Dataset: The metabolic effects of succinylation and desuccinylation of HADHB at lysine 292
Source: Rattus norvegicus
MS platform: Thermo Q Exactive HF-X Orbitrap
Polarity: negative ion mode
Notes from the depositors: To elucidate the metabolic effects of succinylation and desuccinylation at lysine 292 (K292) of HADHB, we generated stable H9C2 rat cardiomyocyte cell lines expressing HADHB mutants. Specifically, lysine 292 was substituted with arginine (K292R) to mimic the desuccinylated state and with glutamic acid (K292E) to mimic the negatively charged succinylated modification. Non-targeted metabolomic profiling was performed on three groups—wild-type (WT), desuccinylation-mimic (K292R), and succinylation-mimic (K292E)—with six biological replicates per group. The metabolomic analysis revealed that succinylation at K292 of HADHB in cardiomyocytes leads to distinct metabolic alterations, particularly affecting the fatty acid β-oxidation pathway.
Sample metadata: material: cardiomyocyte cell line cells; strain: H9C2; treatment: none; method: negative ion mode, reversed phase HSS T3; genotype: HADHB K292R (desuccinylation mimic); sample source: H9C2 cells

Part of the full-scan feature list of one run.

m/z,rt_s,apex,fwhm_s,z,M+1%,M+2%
117.0546,412,6.5e5,12,-,-,-
511.3013,412,6.0e5,7,-,-,-
371.0639,413,4.0e6,10,1,28,-
259.1908,413,1.7e6,5,-,-,-
97.0397,413,1.4e6,25,-,-,-
737.5355,413,1.3e6,17,-,-,-
724.5186,413,9.1e5,12,-,-,-
325.1827,413,8.3e5,11,-,-,-
525.3036,413,7.4e5,8,-,-,-
98.0237,413,2.7e6,27,-,-,-
325.2387,413,2.0e6,18,-,-,-
78.9580,413,1.2e6,8,-,-,-
194.9876,413,8.2e5,31,-,-,-
89.0266,413,8.2e5,7,-,-,-
103.0390,413,7.1e5,12,-,-,-
247.1703,414,4.3e6,4,-,-,-
106.9796,414,3.2e6,19,-,-,-
244.9842,414,3.2e6,42,-,-,-
280.9830,414,2.2e6,35,-,-,-
343.2849,414,2.1e6,8,-,-,-
569.2699,414,1.3e6,11,-,-,-
344.9779,415,2.6e6,37,-,-,-
506.3237,415,2.1e6,10,-,-,-
152.0012,415,1.2e6,29,-,-,-
365.2664,415,1.1e6,19,-,-,-
188.9508,415,1.0e6,16,-,-,-
174.0225,415,7.2e5,30,-,-,-
84.9896,415,7.2e5,9,-,-,-
130.0497,415,4.8e5,5,-,-,-
433.0639,416,5.9e6,4,1,44,20
376.0421,416,3.8e6,7,-,-,-
343.1692,416,3.6e6,4,1,28,-
379.3135,416,3.5e6,5,-,-,-
294.2152,416,3.3e6,5,-,-,-
357.0131,416,2.6e6,8,1,31,-
409.0225,416,2.5e6,4,-,-,-
380.3186,416,2.3e6,4,-,-,-
567.5382,416,2.0e6,6,-,-,-
411.0189,416,1.3e6,8,-,-,-
333.1707,416,9.9e5,5,-,-,-
109.0699,416,7.1e5,4,-,-,-
297.2791,416,3.6e6,10,1,20,-
251.0595,416,3.3e6,5,-,-,-
439.2990,416,1.4e6,5,-,-,-
601.0449,416,1.1e6,6,-,-,-
377.0384,416,1.1e6,7,-,-,-
543.0746,416,1.1e6,5,-,-,-
157.0607,416,6.3e5,7,-,-,-
510.9965,417,2.8e6,10,1,35,31
568.2649,417,2.5e6,10,-,-,-
307.1210,417,1.9e6,5,-,-,-
527.0312,417,1.5e6,13,-,-,-
331.0976,417,1.5e6,4,-,-,-
393.3360,417,1.3e6,7,-,-,-
544.2654,417,8.7e5,13,-,-,-
789.5348,417,7.5e5,6,-,-,-
230.1538,418,3.2e6,4,-,-,-
83.0240,418,2.4e6,10,-,-,-
331.2686,418,1.3e6,3,-,-,-
284.2216,418,1.2e6,5,-,-,-
333.2195,418,1.1e6,6,-,-,-
337.1319,418,1.0e6,5,-,-,-
499.3327,418,1.0e6,15,-,-,-
763.5103,418,9.1e5,4,-,-,-
745.5016,418,7.8e5,22,-,-,-
306.2211,419,5.0e6,3,1,16,25
383.1897,419,1.5e6,5,-,-,-
409.2712,419,1.3e6,14,-,-,-
155.8649,419,1.1e6,16,-,-,-
319.2403,419,8.0e5,5,-,-,-
619.2859,419,5.9e6,13,1,31,-
174.0144,419,3.2e6,18,-,-,-
585.3060,419,1.9e6,13,-,-,-
617.0827,419,1.8e6,9,1,44,-
395.2876,419,9.1e5,6,-,-,-
300.1992,420,2.1e6,7,-,-,-
153.8676,420,2.0e6,7,-,-,-
211.1701,420,1.3e6,15,-,-,-
316.9352,420,1.3e6,28,-,-,-
475.2875,420,1.3e6,20,-,-,-
133.0130,420,1.3e6,21,-,-,-
377.1738,420,1.3e6,7,-,-,-
197.0202,420,8.2e5,8,-,-,-
352.8941,420,7.7e5,25,-,-,-
353.2687,420,6.9e5,13,-,-,-
483.2698,420,5.7e5,5,-,-,-
294.9818,420,4.6e5,9,-,-,-
235.1691,421,5.6e6,4,1,15,-
466.2949,421,2.3e6,6,-,-,-
180.9890,421,2.0e6,22,-,-,-
325.3111,421,1.6e6,5,-,-,-
329.2681,421,1.6e6,11,-,-,-
474.3220,421,5.1e5,7,-,-,-
223.1705,422,1.4e6,7,-,-,-
310.2823,422,9.6e5,11,-,-,-
85.0283,422,7.3e5,17,-,-,-
88.0030,422,4.5e5,7,-,-,-
205.1594,422,4.5e6,4,1,17,-
432.2776,422,4.2e6,8,1,30,-
423.0729,422,3.9e6,3,1,34,56
527.0264,422,3.2e6,10,1,41,29
243.1953,422,2.6e6,6,-,-,-
255.1969,422,2.0e6,4,-,-,-
183.0039,422,2.0e6,34,-,-,-
387.0969,422,1.8e6,3,-,-,-
357.0773,422,1.8e6,11,1,25,-
150.0077,422,1.7e6,3,-,-,-
151.0054,422,1.5e6,4,-,-,-
357.3009,422,1.4e6,5,-,-,-
339.2528,422,1.0e6,16,-,-,-
771.5109,422,9.6e5,17,-,-,-
523.1261,422,8.8e5,10,-,-,-
173.0813,422,6.9e5,16,-,-,-
85.0031,422,6.6e5,7,-,-,-
586.3094,422,6.5e5,7,-,-,-
164.0710,422,5.8e5,7,-,-,-
429.3041,422,4.9e5,11,-,-,-
144.0294,422,4.3e5,5,-,-,-
131.0351,423,5.2e6,4,-,-,-
133.0507,423,4.5e6,4,-,-,-
109.0395,423,4.3e6,3,-,-,-
92.0242,423,4.2e6,4,-,-,-
130.0400,423,3.9e6,6,-,-,-
129.0184,423,3.2e6,30,-,-,-
163.0616,423,3.1e6,4,-,-,-
157.0509,423,3.1e6,7,-,-,-
132.0555,423,3.0e6,4,-,-,-
186.0772,423,2.8e6,4,-,-,-
118.0399,423,2.5e6,4,-,-,-
134.0348,423,2.3e6,4,-,-,-
91.0292,423,2.3e6,4,-,-,-
171.0664,423,2.2e6,4,-,-,-
122.0351,423,2.0e6,5,-,-,-
115.0025,423,1.9e6,21,-,-,-
124.0506,423,1.9e6,4,-,-,-
350.8964,423,1.9e6,29,-,-,-
148.0508,423,1.8e6,4,-,-,-
136.0506,423,1.7e6,5,-,-,-
116.0242,423,1.4e6,7,-,-,-
108.0194,423,1.2e6,7,-,-,-
314.9383,423,1.2e6,23,-,-,-
237.0900,423,1.0e6,8,-,-,-
136.9633,423,9.9e5,21,-,-,-
435.0016,423,9.1e5,23,-,-,-
184.0613,423,8.6e5,5,-,-,-
100.0030,423,8.5e5,21,-,-,-
95.0240,423,7.8e5,24,-,-,-
263.1316,423,6.8e5,8,-,-,-
79.9561,423,6.7e5,10,-,-,-
510.0191,423,6.4e5,36,-,-,-
299.0956,423,6.4e5,3,-,-,-
137.0344,423,6.1e5,10,-,-,-
123.0554,423,5.6e5,7,-,-,-
140.9930,423,5.5e5,14,-,-,-
156.0293,423,4.6e5,6,-,-,-
253.1265,424,5.6e6,5,1,18,-
137.8909,424,5.1e6,14,-,-,-
99.9246,424,3.1e6,21,-,-,-
201.9561,424,2.4e6,9,-,-,-
160.9364,424,2.1e6,16,-,-,-
103.0024,424,2.1e6,16,-,-,-
107.9845,424,1.8e6,13,-,-,-
90.0086,424,1.7e6,7,-,-,-
314.2517,424,1.3e6,19,-,-,-
259.1909,424,1.3e6,4,-,-,-
331.2039,424,1.2e6,7,-,-,-
138.8889,424,1.2e6,16,-,-,-
139.9435,424,1.2e6,12,-,-,-
230.9862,424,9.9e5,19,-,-,-
93.0082,424,9.8e5,4,-,-,-
127.0173,424,9.5e5,14,-,-,-
334.2043,424,8.8e5,7,-,-,-
287.2222,424,7.0e5,9,-,-,-
409.1788,424,6.8e5,7,-,-,-
603.0351,424,6.2e5,7,-,-,-
305.1777,424,6.1e5,23,-,-,-
112.9982,424,5.9e5,12,-,-,-
137.1303,424,4.6e5,4,-,-,-
372.3024,425,2.9e6,5,-,-,-
409.3116,425,2.3e6,6,-,-,-
433.0738,425,1.7e6,8,-,-,-
407.2570,425,1.7e6,12,-,-,-
437.2638,425,1.4e6,17,-,-,-
257.1756,425,1.3e6,7,-,-,-
99.0078,425,1.1e6,12,-,-,-
444.3140,425,1.1e6,10,-,-,-
558.2983,425,8.8e5,9,-,-,-
372.1598,425,8.0e5,5,-,-,-
114.9482,425,8.0e5,13,-,-,-
408.2568,425,7.6e5,5,-,-,-
109.9818,425,6.3e5,16,-,-,-
126.9037,425,5.4e5,13,-,-,-
257.2112,425,2.1e6,5,-,-,-
348.8993,425,1.6e6,25,-,-,-
275.1679,425,1.2e6,11,-,-,-
691.1034,425,1.0e6,12,-,-,-
769.5019,425,1.0e6,31,-,-,-
300.0264,425,9.9e5,10,-,-,-
282.9947,425,8.7e5,7,-,-,-
374.2997,425,8.7e5,4,-,-,-
